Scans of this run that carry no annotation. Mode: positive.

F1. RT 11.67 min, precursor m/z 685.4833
371.2399,474
389.2477,704
409.2620,914
409.7669,577
438.2928,561
447.2958,999
467.8124,543
496.3297,822
496.8350,546
563.3727,522
583.3901,503
621.4247,554
679.4561,862

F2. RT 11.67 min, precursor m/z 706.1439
158.9657,22
226.9511,59
337.1090,20
365.1360,166
366.1429,44
686.8024,999
687.0597,22
687.1349,954
687.4685,675
687.8032,272
688.1371,87
688.4647,31
706.1459,890

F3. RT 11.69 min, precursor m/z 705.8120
226.9524,40
265.9631,23
365.1344,156
366.1374,33
686.8033,808
686.9125,19
687.1374,808
687.4694,530
687.8021,190
688.1400,69
705.8113,999

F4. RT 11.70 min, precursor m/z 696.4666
115.0749,33
132.9874,26
226.9525,57
387.2349,22
408.7531,26
437.7772,24
457.3069,26
465.3044,22
466.3041,27
495.8211,22
496.3332,35
681.1281,30
693.4813,25
696.4697,999

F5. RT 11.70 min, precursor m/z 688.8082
686.8015,804
687.1360,999

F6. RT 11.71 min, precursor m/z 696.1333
90.9747,53
129.9864,58
158.9645,81
185.1167,49
226.9507,148
265.9628,48
337.1009,51
379.2384,71
437.2832,45
680.7920,53
692.4670,47
692.7880,49
693.4810,66
696.1326,999

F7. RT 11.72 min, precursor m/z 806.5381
158.9655,45
226.9528,56
686.7970,89
687.1405,89
783.5381,729
783.8745,999
784.2072,540
784.5437,282
784.8754,101
785.2083,78
802.8760,91
803.2181,168
803.5546,92
804.2135,43

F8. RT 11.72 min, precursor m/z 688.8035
686.8012,834
687.1356,999

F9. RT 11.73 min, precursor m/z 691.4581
226.9516,37
681.1310,20
687.1348,58
687.4729,246
687.8055,999
688.1386,851
688.4727,351
688.8108,111
689.1465,28
691.4637,39

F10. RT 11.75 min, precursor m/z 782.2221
226.9534,598
438.2852,753
438.7899,436
496.8216,488
505.3322,541
583.8973,528
686.7982,977
687.1379,999
687.4745,871
778.2382,620
778.3636,471
778.5296,506
778.6923,480
779.2020,612

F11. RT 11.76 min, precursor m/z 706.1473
90.9767,6
158.9667,15
226.9521,22
265.9629,7
365.1375,51
366.1379,8
505.3507,6
686.7998,185
687.1342,162
687.4687,107
687.8065,43
688.1329,10
688.4622,6
706.1477,999

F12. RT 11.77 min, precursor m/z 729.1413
226.9516,135
265.9563,89
337.1056,132
686.4357,122
686.7938,360
687.1352,134
687.4560,130
705.4788,337
705.8101,421
706.1490,999
706.4767,564
706.8215,518
707.1480,352
707.4861,203

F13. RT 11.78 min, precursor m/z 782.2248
226.9490,696
337.1072,651
409.2672,587
467.3076,493
467.8046,518
496.3296,724
525.3583,465
525.8544,526
583.3926,469
686.8044,668
687.1353,999
687.8121,578
706.4778,522
778.6367,449

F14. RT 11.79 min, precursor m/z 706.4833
90.9769,5
158.9633,5
200.9533,5
226.9537,17
265.9618,6
365.1360,41
366.1428,9
686.8020,102
687.1367,96
687.4688,58
687.8062,22
706.4817,999

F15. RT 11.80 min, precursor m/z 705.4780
158.9661,27
200.9549,18
226.9527,69
265.9578,20
337.1066,18
365.1356,136
366.1425,32
496.3368,19
686.8016,209
687.1390,250
687.4686,154
687.8049,69
703.5170,27
705.4771,999

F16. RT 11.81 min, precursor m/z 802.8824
226.9546,98
265.9648,67
686.8151,39
687.1395,48
687.4661,43
706.4726,47
707.1567,47
783.5383,980
783.8708,999
784.2090,750
784.5417,464
784.8689,98
785.2094,43
802.8855,657

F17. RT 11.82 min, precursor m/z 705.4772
129.9902,22
226.9532,118
365.1370,181
366.1444,66
380.2493,40
409.2681,24
467.3022,48
467.8175,21
686.8054,239
687.1320,219
687.4754,146
687.8063,33
688.1457,28
705.4778,999

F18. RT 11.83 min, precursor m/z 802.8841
175.0351,44
226.9541,74
265.9658,41
687.1320,60
706.1443,77
706.4852,129
783.5369,754
783.8712,999
784.1147,62
784.2075,797
784.5424,448
784.8705,116
800.1938,52
802.8846,753

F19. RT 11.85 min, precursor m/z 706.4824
158.9654,6
365.1371,21
686.8029,17
687.1354,11
687.4709,13
687.8093,6
706.4836,999

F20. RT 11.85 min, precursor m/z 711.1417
365.1352,102
366.1378,137
686.8009,476
687.1365,492
687.4728,440
687.8040,82
688.1310,109
707.1454,344
707.4865,999
707.8200,736
708.1570,354
708.4981,126
709.1592,211
711.1447,859

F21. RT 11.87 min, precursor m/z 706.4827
365.1366,18
686.7994,6
687.1393,7
687.4647,5
706.4826,999

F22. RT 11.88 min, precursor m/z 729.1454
226.9517,27
685.4330,40
705.4761,35
705.8058,36
706.0177,25
706.1474,862
706.4816,999
706.8185,622
707.1493,288
707.4867,153
707.8160,31
725.4887,47
725.8307,60
726.1705,31

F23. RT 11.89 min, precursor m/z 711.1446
158.9658,63
366.1392,84
686.8049,146
687.1340,192
687.4686,115
687.8044,77
706.8199,96
707.1494,186
707.4841,999
707.8229,453
708.1577,179
708.4788,60
709.1574,69
711.1448,564

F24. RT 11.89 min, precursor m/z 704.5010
129.9899,174
158.9626,266
226.9498,474
265.9659,187
337.1052,182
365.1364,999
366.1412,215
380.2458,259
438.2851,280
467.3081,175
563.3715,169
679.4727,295
686.8042,270
687.1362,279

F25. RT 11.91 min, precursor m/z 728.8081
216.9241,23
226.9530,34
685.4484,27
705.8146,24
706.1465,713
706.4826,999
706.8174,584
707.1476,273
707.4864,111
707.8260,36
725.1577,79
725.4899,78
725.8270,90
726.1727,24

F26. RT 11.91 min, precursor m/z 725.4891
216.9243,50
226.9499,45
365.1362,23
685.4387,45
706.1473,999
706.4828,970
706.8194,501
707.1601,207
707.4809,84
707.8251,36
725.4993,113

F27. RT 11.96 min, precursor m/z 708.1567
706.1479,802
706.4830,999

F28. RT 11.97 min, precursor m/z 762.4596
90.9779,47
216.9230,67
226.9505,52
265.9686,40
280.8969,41
352.8964,37
706.1473,673
706.4843,999
706.8198,439
707.1474,288
707.4830,100
707.8177,48
759.1740,58
760.1889,33

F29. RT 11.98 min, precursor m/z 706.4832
365.1384,6
706.4827,999

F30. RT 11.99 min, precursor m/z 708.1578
706.1484,821
706.4828,999

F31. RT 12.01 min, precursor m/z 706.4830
706.0216,5
706.1480,813
706.2860,5
706.4825,999
706.6629,5
706.8173,649

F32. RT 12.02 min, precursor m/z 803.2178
200.9513,19
216.9234,53
226.9507,45
706.1405,70
706.4789,102
706.8196,36
707.1426,35
749.8393,17
783.5367,214
783.8748,218
784.2076,195
784.5374,68
784.8770,37
803.2187,999

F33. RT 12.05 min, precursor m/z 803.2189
158.9625,14
216.9236,24
337.1055,22
706.1465,69
706.4822,56
706.8149,16
707.1597,28
749.8422,16
783.5355,157
783.8722,128
784.2079,49
784.5386,55
784.8715,32
803.2175,999

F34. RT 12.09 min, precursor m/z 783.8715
146.9834,13
184.0729,39
200.9559,8
206.8893,13
216.9239,15
218.9182,11
226.9521,24
266.8494,6
706.1478,11
706.4772,7
726.1688,6
781.1859,10
782.1948,10
783.8707,999

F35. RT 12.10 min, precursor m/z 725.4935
158.9661,39
206.8950,26
216.9226,95
218.9162,28
226.9538,73
266.8493,36
683.5010,29
706.1474,685
706.4824,748
706.6633,26
706.8152,400
707.1544,190
707.4843,138
725.4934,999

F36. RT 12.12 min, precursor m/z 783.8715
158.9636,16
184.0738,149
216.9216,46
226.9501,66
317.9006,19
319.9042,21
352.8925,20
467.3043,15
598.4900,14
706.8265,15
721.4668,20
780.5472,18
781.5624,18
783.8729,999

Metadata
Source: Homo sapiens
Mass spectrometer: maXis
Material: rectal swab
Method: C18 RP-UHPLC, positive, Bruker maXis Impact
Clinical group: pregnant
Treatment: after probiotic supplement
Data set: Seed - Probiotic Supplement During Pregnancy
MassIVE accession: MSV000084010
